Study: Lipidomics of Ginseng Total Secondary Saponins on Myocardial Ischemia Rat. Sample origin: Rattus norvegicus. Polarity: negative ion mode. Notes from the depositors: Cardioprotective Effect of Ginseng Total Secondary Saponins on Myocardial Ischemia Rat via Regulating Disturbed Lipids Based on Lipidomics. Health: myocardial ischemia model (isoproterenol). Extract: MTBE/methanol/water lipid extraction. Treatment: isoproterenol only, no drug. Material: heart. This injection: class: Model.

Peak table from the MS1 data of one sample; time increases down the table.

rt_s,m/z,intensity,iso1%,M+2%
635,743.851,2.3e3,-,-
635,743.640,2.2e3,205,-
636,758.438,1.1e4,-,-
636,744.719,6.5e3,85,-
636,744.759,6.5e3,80,-
636,451.283,6.4e3,-,-
636,744.739,6.3e3,79,-
636,744.104,5.7e3,-,-
636,744.772,5.4e3,82,-
636,743.970,5.1e3,-,-
636,744.090,4.8e3,-,-
636,745.047,4.7e3,137,-
636,744.886,4.7e3,129,-
636,744.866,4.5e3,121,-
636,743.957,4.0e3,-,-
636,744.050,3.9e3,-,-
636,455.319,3.2e3,-,-
636,699.492,3.2e3,-,-
636,745.705,3.0e3,-,-
636,743.871,3.0e3,-,-
636,743.779,2.8e3,189,-
636,745.728,2.4e3,-,-
637,554.315,5.8e3,-,-
637,734.372,5.1e3,-,-
637,734.412,1.8e3,-,-
638,653.309,6.2e3,-,-
638,652.313,3.4e3,-,-
641,922.493,1.1e3,-,-
643,897.490,1.4e4,42,-
643,971.506,1.2e4,60,-
643,481.296,8.8e3,-,-
643,719.563,6.9e3,49,-
643,737.610,5.3e3,-,-
643,610.418,5.2e3,-,-
643,457.334,5.1e3,-,-
643,774.433,3.9e3,-,-
643,600.390,2.7e3,-,-
643,603.270,2.7e3,-,-
643,806.423,1.9e3,-,-
643,601.244,1.7e3,-,-
643,564.331,1.3e3,-,-
644,939.642,1.1e4,48,25
644,790.428,8.4e3,37,-
644,791.491,7.9e3,39,-
644,904.574,7.1e3,54,-
644,762.513,4.8e3,-,-
644,677.497,4.4e3,-,-
644,950.674,3.0e3,-,-
644,413.279,2.0e3,-,-
644,743.564,1.6e3,-,-
646,966.662,9.2e3,63,-
646,758.439,8.9e3,-,-
646,712.433,3.7e3,43,-
646,918.495,2.6e3,-,-
646,875.597,2.4e3,-,-
647,923.752,1.4e3,-,-
649,947.509,1.1e4,53,-
649,1081.465,6.0e3,51,-
649,923.625,2.3e3,-,-
649,923.659,2.2e3,-,-
649,923.369,1.7e3,-,-
649,924.404,1.6e3,-,-
649,712.397,1.6e3,-,-
649,923.341,1.5e3,84,-
649,923.722,1.3e3,-,-
649,923.848,7.1e2,-,-
650,924.331,1.8e3,-,-
650,924.592,1.4e3,-,-
650,836.563,1.1e3,-,-
651,472.744,3.0e3,-,-
651,923.241,1.6e3,147,-
651,923.804,1.3e3,85,-
652,536.373,4.2e3,-,-
652,1149.454,3.2e3,-,-
652,650.440,2.7e3,-,-
652,507.346,2.5e3,-,-
652,853.552,1.3e3,-,-
653,961.463,3.0e3,-,-
653,923.420,2.6e3,52,-
653,923.776,1.5e3,-,-
653,923.758,1.3e3,-,-
653,923.257,1.0e3,242,-
655,661.276,4.7e3,-,-
655,568.363,1.4e3,-,-
655,923.864,1.1e3,-,-
655,923.142,1.0e3,-,-
656,533.362,4.5e3,-,-
656,562.389,3.4e3,-,-
660,949.523,7.9e3,53,-
661,772.455,1.0e4,34,-
661,921.492,5.9e3,61,-
661,973.524,2.7e3,-,-
661,893.496,1.8e3,-,-
661,806.414,1.1e3,-,-
662,762.426,8.1e3,66,-
662,899.507,4.3e3,-,-
662,727.453,3.4e3,-,-
662,835.454,2.7e3,47,-
662,603.271,2.1e3,-,-
663,611.380,5.0e3,-,-
665,726.449,5.4e3,-,-
665,789.444,3.1e3,-,-
666,419.292,7.1e3,-,-
666,600.390,2.8e3,-,-
667,459.327,8.1e3,-,-
667,627.409,3.9e3,-,-
667,883.451,3.2e3,-,-
667,792.494,2.4e3,-,-
668,971.507,4.6e3,67,-
672,897.490,1.1e4,47,-
672,791.491,6.1e3,-,-
672,413.279,3.0e3,-,-
672,895.472,2.6e3,-,-
672,951.538,2.3e3,-,-
673,878.481,1.3e4,-,-
673,949.671,5.9e3,60,-
673,811.453,5.2e3,-,-
673,745.426,4.2e3,-,-
673,913.489,3.0e3,-,-
673,699.421,2.8e3,-,-
673,925.579,8.9e2,-,-
674,742.499,9.0e3,-,-
674,762.514,5.4e3,-,-
674,1081.464,5.1e3,-,-
674,677.497,4.3e3,-,-
674,1003.690,3.2e3,-,-
674,426.788,2.4e3,-,-
674,740.458,1.9e3,-,-
674,925.444,9.9e2,-,-
675,862.486,1.2e4,-,-
675,714.412,1.1e4,50,-
675,961.461,3.3e3,-,-
675,859.450,2.7e3,-,-
675,713.441,1.7e3,-,-
675,524.277,1.4e3,-,-
676,852.457,8.7e3,60,-
676,947.508,5.9e3,-,-
676,901.497,4.6e3,-,-
676,930.472,3.6e3,-,-
676,736.481,1.9e3,-,-
676,923.041,1.0e3,-,-
677,912.488,1.1e4,-,-
677,461.759,8.3e3,28,-
677,923.706,2.0e3,-,-
677,923.265,2.0e3,227,-
677,924.697,2.0e3,-,-
677,923.716,1.9e3,-,-
677,923.758,1.9e3,-,-
677,923.726,1.7e3,-,-
677,923.243,1.7e3,-,-
677,923.788,1.5e3,-,-
677,923.771,1.5e3,-,-
677,923.863,1.4e3,95,-
677,922.878,1.0e3,128,-
678,949.500,4.1e3,-,-
678,923.293,1.9e3,192,-
679,923.451,8.7e3,60,30
680,868.496,1.6e3,-,-
682,863.011,2.2e3,-,-
682,961.502,2.2e3,-,-
682,853.555,1.6e3,-,-
682,861.796,1.5e3,-,-
682,865.727,1.5e3,-,-
683,800.486,1.1e4,-,-
683,889.477,5.0e3,-,-
683,863.746,4.4e3,63,-
683,864.633,4.0e3,-,-
683,863.782,3.4e3,92,-
683,863.800,3.2e3,106,-
683,863.197,3.2e3,135,-
683,863.890,2.9e3,86,-
683,864.787,2.6e3,-,-
683,863.137,2.6e3,85,57
683,535.377,2.6e3,-,-
683,862.754,2.5e3,132,-
683,862.988,2.4e3,252,-
683,866.469,2.4e3,-,-
683,864.178,2.3e3,123,-
683,862.962,2.2e3,237,-
683,864.824,2.1e3,-,-
683,862.842,2.1e3,146,-
683,863.070,2.1e3,-,-
683,864.851,2.0e3,82,-
683,862.524,1.6e3,121,-
683,947.437,1.4e3,-,-
683,862.580,1.4e3,105,-
683,862.339,9.8e2,148,-
684,864.552,6.9e3,38,-
684,949.521,6.9e3,60,-
684,863.737,5.1e3,57,-
684,863.755,4.5e3,65,-
684,863.719,4.2e3,68,-
684,885.416,4.1e3,56,-
684,863.187,4.0e3,133,-
684,863.222,4.0e3,113,-
684,863.773,3.6e3,79,-
684,863.836,3.2e3,84,-
684,863.854,3.2e3,80,-
684,863.899,3.1e3,93,-
684,863.872,3.1e3,82,-
684,863.150,3.1e3,74,46
684,864.760,3.1e3,79,-
684,863.818,3.0e3,94,-
684,863.117,3.0e3,88,-
684,863.863,2.8e3,105,-
684,863.079,2.8e3,82,60
684,864.007,2.7e3,148,-
684,863.159,2.7e3,-,-
684,864.043,2.7e3,175,-
684,864.106,2.6e3,-,-
684,864.070,2.5e3,236,-
684,862.927,2.5e3,164,-
684,864.116,2.4e3,-,-
684,864.733,2.4e3,57,-
684,864.860,2.3e3,-,-
684,862.900,2.2e3,182,-
684,864.079,2.2e3,75,-
684,864.052,2.1e3,58,-
684,863.022,2.1e3,-,-
684,864.841,2.0e3,83,-
684,864.796,2.0e3,69,-
684,862.658,1.9e3,100,-
684,862.770,1.9e3,174,-
684,864.887,1.8e3,-,-
684,862.820,1.8e3,188,-
684,864.868,1.7e3,90,-
684,862.832,1.7e3,179,-
684,862.790,1.7e3,147,-
684,862.712,1.7e3,146,-
684,865.012,1.6e3,106,-
684,864.977,1.6e3,-,-
684,862.392,1.5e3,109,-
684,885.514,1.5e3,-,-
684,862.554,1.4e3,114,-
684,862.358,1.3e3,172,-
684,865.167,1.3e3,-,-
684,885.607,1.0e3,-,-
685,864.526,8.8e3,28,-
685,863.710,5.1e3,58,-
685,863.809,4.1e3,83,-
685,863.763,3.9e3,87,-
685,863.791,3.9e3,97,-
685,863.827,3.5e3,80,-
685,863.908,3.2e3,86,-
685,863.881,3.2e3,89,-
685,864.724,3.0e3,-,-
685,907.492,2.9e3,-,-
685,864.061,2.7e3,233,-
685,864.769,2.6e3,94,-
685,864.099,2.5e3,-,-
685,864.835,2.2e3,64,-
685,864.878,2.1e3,-,-
685,864.914,2.0e3,84,-
685,864.814,1.9e3,-,-
685,865.031,1.6e3,156,-
685,862.612,1.6e3,165,-
685,862.540,1.4e3,121,-
685,862.299,1.2e3,116,-
685,861.744,1.1e3,-,-
686,1021.442,1.0e4,-,-
686,918.493,5.2e3,-,-
686,864.606,4.6e3,-,-
686,865.456,3.8e3,-,-
686,505.333,3.4e3,-,-
686,863.845,3.4e3,79,-
686,864.896,2.6e3,-,-
686,864.034,2.4e3,194,-
686,865.219,1.4e3,193,-
686,862.628,1.3e3,-,-
686,861.923,1.3e3,-,-
686,885.646,1.1e3,-,-
686,862.094,9.9e2,-,-
687,901.523,1.7e3,-,-
687,864.932,1.6e3,-,-
687,862.616,1.3e3,-,-
687,865.856,1.1e3,78,-
688,937.522,5.9e3,63,-
688,861.473,3.3e3,-,-
688,887.420,1.2e3,-,-
689,805.409,6.2e3,-,-
689,564.404,2.6e3,-,-
689,862.259,1.0e3,116,-
689,865.792,9.3e2,-,-
690,927.538,8.0e3,48,-
690,867.518,7.1e3,-,-
690,943.425,3.8e3,-,-
690,970.447,3.8e3,-,-
690,885.533,1.7e3,-,-
690,865.358,1.1e3,76,-
690,862.644,8.0e2,-,-
691,948.462,5.3e3,-,-
691,864.390,2.8e3,-,-
691,623.236,1.8e3,-,-
691,862.102,1.0e3,114,-
692,885.493,2.2e3,-,-
693,1022.446,6.1e3,-,-
693,891.506,6.0e3,-,-
693,871.451,5.7e3,68,-
693,1089.431,3.7e3,-,-
693,762.509,3.3e3,-,-
693,919.497,2.5e3,-,-
693,953.554,1.6e3,-,-
693,923.430,1.2e3,-,-
694,899.505,9.4e3,50,-
694,593.406,8.4e3,-,-
694,828.516,6.5e3,45,-
694,845.506,6.1e3,56,-
694,969.429,4.3e3,-,-
694,854.495,1.5e3,-,-
694,886.437,1.1e3,-,-
695,767.487,7.9e3,65,-
697,814.502,1.3e4,52,-
697,804.473,6.2e3,-,-
697,580.339,3.9e3,-,-
697,945.419,1.3e3,-,-
697,862.411,1.1e3,-,-
698,872.544,3.9e3,-,-
698,875.483,2.7e3,-,-
699,791.491,3.1e3,-,-
701,574.450,9.9e3,-,-
701,627.408,4.6e3,-,-
701,600.389,4.4e3,-,-
701,989.674,3.9e3,-,-
701,505.356,3.6e3,-,-
701,426.788,3.4e3,-,-
701,862.505,2.0e3,-,-
701,865.132,1.4e3,-,-
702,914.710,1.1e4,-,-
702,788.525,4.6e3,-,-
703,719.535,1.2e4,50,-
703,665.427,1.1e4,-,-
703,479.356,6.4e3,-,-
703,573.394,4.4e3,-,-
703,575.393,4.4e3,-,-
703,572.398,4.2e3,-,-
703,1023.458,2.9e3,-,-
703,855.500,2.1e3,-,-
703,865.102,1.6e3,-,-
703,862.629,1.4e3,163,-
704,863.450,1.4e4,46,85
704,830.498,1.3e4,78,-
704,947.504,1.0e4,50,-
704,911.483,9.4e3,53,-
704,717.471,9.1e3,-,-
704,951.537,5.5e3,-,-
704,994.475,5.5e3,-,-
704,831.458,5.3e3,-,-
704,996.471,4.7e3,-,-
704,950.674,4.1e3,-,-
704,827.539,3.4e3,-,-
704,574.397,2.8e3,-,-
704,603.270,2.5e3,-,-
704,864.765,2.4e3,-,-
704,863.234,2.3e3,-,-
704,863.193,2.0e3,-,-
704,864.373,1.9e3,-,-
705,955.470,1.3e4,54,-
705,529.370,1.2e4,30,-
705,913.499,1.1e4,56,-
705,837.468,9.6e3,71,-
705,915.516,8.8e3,48,-
705,861.467,7.9e3,-,-
705,553.337,7.5e3,-,-
705,442.732,6.7e3,-,-
705,863.420,6.2e3,-,-
705,714.508,5.8e3,-,-
705,524.278,5.5e3,-,-
705,903.456,5.4e3,-,-
705,500.278,5.3e3,-,-
705,432.755,4.9e3,-,-
705,549.357,4.5e3,-,-
705,863.327,4.3e3,-,-
705,529.388,4.1e3,-,-
705,863.342,3.8e3,-,-
705,864.358,2.2e3,-,-
705,623.236,2.2e3,-,-
705,865.191,1.6e3,144,-
706,781.515,1.2e4,-,-
706,1064.456,1.0e4,-,-
706,795.520,9.9e3,-,-
706,530.353,9.2e3,-,-
706,970.431,5.7e3,-,-
706,471.252,2.5e3,-,-
706,695.467,2.0e3,-,-
707,913.727,1.2e4,-,-
707,735.521,7.8e3,67,-
707,949.670,6.9e3,-,-
707,545.346,6.3e3,-,-
707,529.351,5.2e3,-,-
708,922.452,5.4e3,-,-
708,924.450,2.4e3,-,-
709,736.450,9.4e3,-,-
709,967.664,9.3e3,-,-
709,949.471,8.6e3,53,37
709,746.479,8.1e3,-,-
709,947.475,7.5e3,-,-
709,901.499,6.0e3,-,-
709,916.533,4.8e3,63,-
709,715.423,3.9e3,-,-
709,883.483,3.1e3,-,-
